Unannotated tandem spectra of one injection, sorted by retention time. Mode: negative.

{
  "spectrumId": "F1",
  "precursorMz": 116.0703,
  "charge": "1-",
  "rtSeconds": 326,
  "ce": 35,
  "ms2": {"116.0703": 100,"59.9839": 3,"86.0236": 1,"98.0447": 1,"55.0530": 1}
}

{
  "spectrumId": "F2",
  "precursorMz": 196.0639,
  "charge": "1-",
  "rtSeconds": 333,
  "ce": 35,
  "ms2": {"196.0634": 100,"78.9577": 47,"79.9560": 15,"152.0370": 9,"124.0066": 6}
}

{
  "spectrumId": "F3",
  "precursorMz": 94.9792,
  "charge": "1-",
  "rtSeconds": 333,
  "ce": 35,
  "ms2": {"76.9686": 100,"94.9792": 70}
}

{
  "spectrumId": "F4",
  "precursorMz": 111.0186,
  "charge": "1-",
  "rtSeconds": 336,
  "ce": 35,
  "ms2": {"68.9943": 100,"98.6576": 12,"57.9704": 11,"51.2450": 11}
}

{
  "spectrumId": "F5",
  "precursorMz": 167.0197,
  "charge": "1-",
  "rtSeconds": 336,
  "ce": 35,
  "ms2": {"167.0197": 100,"124.0138": 71,"96.0189": 9,"69.0080": 3,"97.0029": 2}
}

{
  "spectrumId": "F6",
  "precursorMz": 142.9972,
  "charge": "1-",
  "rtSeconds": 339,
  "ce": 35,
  "ms2": {"71.0124": 100,"115.0022": 53,"87.0071": 22,"83.0488": 11,"101.0596": 9,"118.0392": 6,"71.0488": 5,"124.9311": 3}
}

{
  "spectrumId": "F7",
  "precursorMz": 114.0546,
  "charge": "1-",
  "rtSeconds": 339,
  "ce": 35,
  "ms2": {"114.0546": 100,"66.0334": 2,"86.0233": 1,"112.0389": 1}
}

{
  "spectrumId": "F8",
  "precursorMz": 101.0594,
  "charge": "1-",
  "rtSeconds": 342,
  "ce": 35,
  "ms2": {"59.0123": 100,"70.8786": 57,"57.0332": 42}
}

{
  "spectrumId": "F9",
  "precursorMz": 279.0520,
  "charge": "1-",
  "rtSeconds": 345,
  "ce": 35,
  "ms2": {"279.0520": 100,"99.0073": 69,"161.0249": 62,"61.0088": 12,"101.0036": 12,"143.0139": 5,"219.0307": 4,"135.0281": 3,"201.0196": 2,"71.0123": 2}
}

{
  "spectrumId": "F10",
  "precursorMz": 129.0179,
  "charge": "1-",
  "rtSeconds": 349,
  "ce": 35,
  "ms2": {"67.0175": 100,"58.9924": 89,"68.9943": 74,"57.0332": 41,"85.0281": 37,"71.0123": 19,"129.0177": 17,"83.0124": 9,"111.0429": 7,"111.0072": 6,"70.0753": 5,"100.8751": 5,"67.8851": 5,"73.0273": 4}
}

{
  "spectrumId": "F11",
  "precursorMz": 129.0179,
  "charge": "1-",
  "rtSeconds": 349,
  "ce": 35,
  "ms2": {"87.0437": 100,"87.0550": 99,"74.0233": 72,"85.0646": 34,"65.0130": 24,"56.9967": 24}
}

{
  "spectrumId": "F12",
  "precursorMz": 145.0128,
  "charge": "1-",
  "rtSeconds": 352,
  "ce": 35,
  "ms2": {"87.0074": 100,"59.0123": 94,"129.0182": 68,"85.0282": 68,"71.0123": 67,"75.0074": 57,"72.9918": 55,"101.0218": 31,"61.9663": 30}
}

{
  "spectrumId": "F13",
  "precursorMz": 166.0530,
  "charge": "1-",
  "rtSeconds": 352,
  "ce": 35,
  "ms2": {"166.0531": 100,"79.9559": 38,"80.9637": 3}
}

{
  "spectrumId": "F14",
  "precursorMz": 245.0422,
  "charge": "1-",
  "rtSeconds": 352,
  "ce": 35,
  "ms2": {"152.9944": 100,"171.0052": 50,"245.0425": 44,"78.9576": 40,"188.9381": 12,"206.9487": 8,"204.9122": 6}
}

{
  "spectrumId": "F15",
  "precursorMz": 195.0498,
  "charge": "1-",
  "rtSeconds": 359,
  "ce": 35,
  "ms2": {"75.0073": 100,"195.0496": 68,"177.0391": 25,"129.0179": 19,"89.0229": 19,"87.0072": 11,"71.0124": 7,"59.0124": 7,"72.9916": 7,"85.0281": 7,"159.0283": 5,"141.0177": 4,"99.0074": 4}
}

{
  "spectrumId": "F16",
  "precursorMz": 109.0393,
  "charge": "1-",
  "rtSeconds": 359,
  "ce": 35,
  "ms2": {"83.0123": 100,"83.0489": 15,"55.0177": 11,"71.4130": 8,"103.3848": 8,"77.4694": 7,"62.4163": 7}
}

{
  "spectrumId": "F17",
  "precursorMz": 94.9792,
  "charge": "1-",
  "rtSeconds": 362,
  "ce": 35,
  "ms2": {"76.9686": 100,"94.9792": 74}
}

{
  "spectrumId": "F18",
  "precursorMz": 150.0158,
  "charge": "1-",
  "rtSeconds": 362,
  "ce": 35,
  "ms2": {"71.0124": 100,"89.0229": 92,"101.0229": 71,"136.0148": 67,"59.0125": 24,"126.8262": 19,"65.9090": 19}
}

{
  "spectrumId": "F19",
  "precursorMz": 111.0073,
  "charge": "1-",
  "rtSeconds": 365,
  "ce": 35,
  "ms2": {"68.9943": 100,"85.0280": 34,"95.0493": 11,"55.5481": 11,"100.7125": 10}
}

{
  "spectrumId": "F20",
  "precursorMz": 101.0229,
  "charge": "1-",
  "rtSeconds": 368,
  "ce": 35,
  "ms2": {"90.7741": 100,"73.6383": 100,"61.6583": 90,"70.0137": 87,"59.0124": 73}
}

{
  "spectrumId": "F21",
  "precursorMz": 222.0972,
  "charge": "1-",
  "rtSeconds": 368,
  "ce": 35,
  "ms2": {"60.9917": 100,"73.0281": 41,"101.0230": 41,"130.0494": 15,"59.9839": 10,"71.0124": 8,"59.0124": 8,"87.0073": 7,"57.0331": 6,"166.0526": 3}
}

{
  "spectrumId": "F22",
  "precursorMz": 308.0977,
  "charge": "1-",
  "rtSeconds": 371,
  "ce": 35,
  "ms2": {"87.0073": 100,"98.0597": 16,"170.0445": 12}
}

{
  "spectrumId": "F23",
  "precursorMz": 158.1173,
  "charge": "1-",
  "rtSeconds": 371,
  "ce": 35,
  "ms2": {"158.1173": 100,"128.0703": 1,"99.0439": 1}
}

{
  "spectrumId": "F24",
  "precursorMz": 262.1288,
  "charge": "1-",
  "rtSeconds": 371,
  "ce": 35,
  "ms2": {"101.0230": 100,"73.0281": 22,"71.0124": 17,"146.0809": 11,"59.0125": 8,"57.0331": 6,"83.0124": 5,"124.0061": 5}
}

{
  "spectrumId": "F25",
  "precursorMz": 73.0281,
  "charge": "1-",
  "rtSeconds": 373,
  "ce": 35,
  "ms2": {"73.0281": 100,"65.3186": 19,"61.5318": 15,"64.9081": 14,"71.0122": 14,"59.1867": 13,"53.8673": 13}
}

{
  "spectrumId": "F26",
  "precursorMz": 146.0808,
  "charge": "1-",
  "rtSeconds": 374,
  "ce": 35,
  "ms2": {"59.0125": 100,"146.0807": 23}
}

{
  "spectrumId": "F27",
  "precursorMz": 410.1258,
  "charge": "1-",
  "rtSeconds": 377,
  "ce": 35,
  "ms2": {"124.0060": 100,"79.9558": 4}
}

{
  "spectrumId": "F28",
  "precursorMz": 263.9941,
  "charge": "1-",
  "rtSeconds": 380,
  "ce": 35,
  "ms2": {"124.0060": 100,"79.9559": 5}
}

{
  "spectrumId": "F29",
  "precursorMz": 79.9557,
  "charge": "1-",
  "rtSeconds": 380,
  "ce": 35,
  "ms2": {"79.9559": 100}
}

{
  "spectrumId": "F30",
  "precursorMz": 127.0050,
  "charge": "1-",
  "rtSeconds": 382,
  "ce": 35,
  "ms2": {"58.9925": 100,"68.9943": 85,"67.0175": 66,"57.0332": 17,"71.0122": 13,"85.0281": 12,"87.0073": 11,"73.0282": 9,"83.0122": 8,"99.0075": 6,"72.9917": 6}
}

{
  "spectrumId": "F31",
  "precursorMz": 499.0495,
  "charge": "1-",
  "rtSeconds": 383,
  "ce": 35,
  "ms2": {"124.0060": 100}
}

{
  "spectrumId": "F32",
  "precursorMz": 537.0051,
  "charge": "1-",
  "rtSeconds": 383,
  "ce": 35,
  "ms2": {"124.0060": 100,"286.9776": 3}
}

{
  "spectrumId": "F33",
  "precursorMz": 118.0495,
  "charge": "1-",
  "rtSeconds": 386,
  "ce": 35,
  "ms2": {"74.0233": 100,"72.0077": 98,"118.0496": 39}
}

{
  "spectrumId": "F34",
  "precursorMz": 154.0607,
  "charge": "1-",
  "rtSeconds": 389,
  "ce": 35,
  "ms2": {"154.0608": 100,"93.0444": 43,"137.0342": 37,"110.0709": 15,"108.0553": 7,"72.0077": 6,"81.0443": 6,"136.0501": 5,"80.0366": 4,"109.0392": 4,"67.0288": 3,"118.0398": 2}
}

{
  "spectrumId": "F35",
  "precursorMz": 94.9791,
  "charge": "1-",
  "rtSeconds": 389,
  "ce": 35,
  "ms2": {"76.9686": 100,"94.9792": 74}
}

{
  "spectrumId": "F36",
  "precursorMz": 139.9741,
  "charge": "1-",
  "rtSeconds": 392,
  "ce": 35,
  "ms2": {"95.9844": 100,"60.9917": 76,"97.0026": 49,"73.0281": 47,"78.9575": 45,"113.9331": 36,"81.0749": 25,"53.0509": 19}
}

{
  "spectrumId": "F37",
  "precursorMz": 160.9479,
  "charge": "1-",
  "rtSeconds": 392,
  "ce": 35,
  "ms2": {"60.9917": 100,"72.9683": 45,"95.9843": 26,"116.9580": 10}
}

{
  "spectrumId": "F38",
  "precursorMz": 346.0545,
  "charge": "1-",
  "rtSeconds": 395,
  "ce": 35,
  "ms2": {"78.9576": 100,"96.9682": 35,"134.0458": 15,"150.9788": 5,"346.0546": 4}
}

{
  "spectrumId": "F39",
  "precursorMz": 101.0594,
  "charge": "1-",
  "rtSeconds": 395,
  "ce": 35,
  "ms2": {"61.9462": 100,"85.9278": 96,"61.3359": 94}
}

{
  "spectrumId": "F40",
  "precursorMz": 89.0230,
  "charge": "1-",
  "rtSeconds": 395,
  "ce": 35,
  "ms2": {"89.0230": 100,"71.0124": 6,"59.0125": 5,"53.0663": 3}
}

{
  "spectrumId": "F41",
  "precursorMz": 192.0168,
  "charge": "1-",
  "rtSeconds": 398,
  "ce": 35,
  "ms2": {"78.9575": 100,"72.9918": 26,"82.0478": 19,"113.0225": 17,"158.8265": 16,"56.9773": 14,"61.0340": 13}
}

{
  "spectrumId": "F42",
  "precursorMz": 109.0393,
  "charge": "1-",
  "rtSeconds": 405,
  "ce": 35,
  "ms2": {"83.0124": 100,"67.0287": 17,"83.0485": 12,"67.0177": 11,"89.9082": 11}
}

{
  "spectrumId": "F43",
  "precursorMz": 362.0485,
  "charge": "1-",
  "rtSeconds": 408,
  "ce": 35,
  "ms2": {"116.0339": 100,"87.0073": 7}
}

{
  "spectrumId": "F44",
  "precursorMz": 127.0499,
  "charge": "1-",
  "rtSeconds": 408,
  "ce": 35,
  "ms2": {"58.9925": 100,"68.9942": 84,"67.0175": 36,"111.0452": 16,"85.0281": 15,"57.0332": 8,"111.0077": 8,"83.0128": 8,"85.0477": 6,"71.0124": 6,"102.8837": 5,"92.0079": 5}
}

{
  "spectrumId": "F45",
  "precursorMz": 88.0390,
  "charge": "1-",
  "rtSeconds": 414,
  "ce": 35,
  "ms2": {"88.0390": 100}
}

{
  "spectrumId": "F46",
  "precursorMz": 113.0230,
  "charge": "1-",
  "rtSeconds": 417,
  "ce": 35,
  "ms2": {"71.0125": 100,"87.0073": 78,"71.0488": 77,"59.0124": 40,"86.0313": 21,"87.0344": 18,"76.0821": 18,"72.0883": 17}
}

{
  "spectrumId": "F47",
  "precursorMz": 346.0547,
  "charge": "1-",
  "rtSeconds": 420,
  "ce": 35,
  "ms2": {"78.9576": 100,"96.9682": 34,"134.0457": 15,"150.9787": 5,"346.0547": 4}
}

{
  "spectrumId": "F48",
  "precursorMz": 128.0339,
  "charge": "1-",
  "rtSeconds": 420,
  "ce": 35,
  "ms2": {"128.0339": 100,"82.0284": 3,"84.0439": 1,"86.0233": 1,"100.9868": 1}
}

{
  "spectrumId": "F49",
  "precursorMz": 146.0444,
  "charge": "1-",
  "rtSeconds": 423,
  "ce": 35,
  "ms2": {"102.0547": 100,"128.0340": 51,"146.0445": 39}
}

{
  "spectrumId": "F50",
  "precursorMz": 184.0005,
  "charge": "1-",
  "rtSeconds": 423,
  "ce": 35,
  "ms2": {"184.0005": 100,"100.0389": 7,"165.9895": 3,"166.9922": 1,"98.0234": 1,"178.1830": 1}
}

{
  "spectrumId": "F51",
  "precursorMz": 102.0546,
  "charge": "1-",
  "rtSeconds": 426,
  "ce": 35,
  "ms2": {"72.0077": 100,"74.0233": 96}
}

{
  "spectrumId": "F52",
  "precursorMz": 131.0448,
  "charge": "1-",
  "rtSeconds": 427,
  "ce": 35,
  "ms2": {"115.9191": 100,"88.5154": 70,"108.2308": 68,"68.7926": 66,"102.1557": 64,"56.4864": 62,"118.2850": 61,"74.8771": 61,"81.3533": 61,"51.3404": 57,"74.9291": 54}
}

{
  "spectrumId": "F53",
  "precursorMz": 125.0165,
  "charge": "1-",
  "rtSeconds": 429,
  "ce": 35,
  "ms2": {"98.0056": 100,"125.0165": 32,"57.9743": 7}
}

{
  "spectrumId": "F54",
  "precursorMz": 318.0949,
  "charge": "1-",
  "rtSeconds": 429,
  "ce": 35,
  "ms2": {"171.0052": 100,"78.9576": 52,"124.9994": 36,"197.0206": 27,"60.9917": 27,"152.9945": 26,"226.0476": 14,"182.0574": 13,"96.9683": 10,"122.9837": 5,"181.0251": 5,"256.0949": 5,"88.0390": 4,"167.0103": 3}
}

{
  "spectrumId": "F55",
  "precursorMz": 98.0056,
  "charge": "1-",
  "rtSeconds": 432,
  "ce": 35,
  "ms2": {"98.0056": 100,"57.9743": 16,"64.0177": 1,"66.0335": 1,"70.9946": 1,"70.9820": 1,"86.9896": 1}
}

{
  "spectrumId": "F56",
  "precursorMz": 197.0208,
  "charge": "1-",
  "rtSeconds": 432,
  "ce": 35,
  "ms2": {"152.9944": 100,"78.9576": 47,"122.9839": 34,"197.0208": 13,"96.9681": 5}
}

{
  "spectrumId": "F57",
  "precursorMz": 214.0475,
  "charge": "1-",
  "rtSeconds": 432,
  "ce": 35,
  "ms2": {"140.0104": 100,"78.9576": 74,"214.0475": 33,"152.9944": 23}
}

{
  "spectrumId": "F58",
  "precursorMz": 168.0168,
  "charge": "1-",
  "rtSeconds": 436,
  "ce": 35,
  "ms2": {"88.0389": 100,"100.0389": 17,"81.9516": 11,"78.9576": 10,"168.0146": 7,"86.0234": 7,"80.9636": 3,"79.9558": 3}
}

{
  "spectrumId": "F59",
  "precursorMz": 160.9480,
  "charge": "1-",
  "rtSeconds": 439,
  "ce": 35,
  "ms2": {"60.9917": 100,"72.9683": 48,"95.9843": 21,"116.9582": 14,"99.0437": 8,"71.0124": 5,"85.0279": 5,"113.0230": 3}
}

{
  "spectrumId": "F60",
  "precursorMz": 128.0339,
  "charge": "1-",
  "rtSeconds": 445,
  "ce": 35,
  "ms2": {"128.0339": 100,"82.0284": 3,"99.0595": 1}
}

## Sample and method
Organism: Mus musculus
MS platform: Thermo Q Exactive Orbitrap
Method: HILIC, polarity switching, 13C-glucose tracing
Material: placenta
Genotype: wild type
Sample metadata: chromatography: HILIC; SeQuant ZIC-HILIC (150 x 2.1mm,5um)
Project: Atlas of fetal metabolism during mid-to-late gestation and diabetic pregnancy. Dynamic Labelling experiment.
